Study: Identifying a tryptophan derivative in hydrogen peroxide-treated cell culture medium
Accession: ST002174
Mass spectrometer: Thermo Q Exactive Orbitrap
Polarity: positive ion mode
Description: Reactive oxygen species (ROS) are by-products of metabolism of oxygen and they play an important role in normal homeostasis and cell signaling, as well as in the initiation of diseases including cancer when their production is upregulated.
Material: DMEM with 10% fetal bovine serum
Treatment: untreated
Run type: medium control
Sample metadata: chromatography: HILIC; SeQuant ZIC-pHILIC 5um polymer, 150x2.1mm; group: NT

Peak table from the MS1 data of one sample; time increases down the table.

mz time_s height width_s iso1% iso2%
226.195 443 3.4e4 13 - -
199.168 443 3.1e4 16 - -
115.404 443 2.7e4 15 - -
240.206 444 9.7e4 28 - -
252.101 444 8.5e4 21 - -
415.204 444 5.3e4 15 - -
408.221 444 5.2e4 42 - -
423.276 444 4.1e4 13 - -
228.122 444 3.7e4 19 - -
284.122 444 3.6e4 9 - -
183.082 444 3.6e4 16 - -
340.106 444 3.6e4 14 - -
328.086 444 3.3e4 11 - -
217.096 444 2.9e4 19 - -
139.148 445 2.7e5 10 - -
212.149 445 1.6e5 11 - -
133.070 445 1.5e5 16 - -
133.132 445 1.3e5 13 - -
132.047 445 1.2e5 15 - -
262.140 445 9.8e4 20 - -
92.127 445 8.5e4 15 - -
193.068 445 5.0e4 15 - -
125.038 445 4.9e4 9 - -
130.967 445 4.7e4 25 - -
132.083 445 4.4e4 17 - -
260.100 445 4.4e4 11 - -
259.103 445 4.3e4 14 - -
209.146 445 4.2e4 16 - -
300.120 445 3.3e4 16 - -
86.053 446 8.2e4 13 - -
153.028 446 7.1e4 14 - -
175.010 446 6.7e4 15 - -
431.182 446 4.5e4 9 - -
174.127 446 3.8e4 24 - -
150.112 446 3.5e4 18 - -
341.114 446 3.3e4 13 - -
212.037 448 1.4e5 20 - -
312.110 448 1.1e5 24 - -
128.071 448 7.4e4 9 - -
334.092 448 4.4e4 24 - -
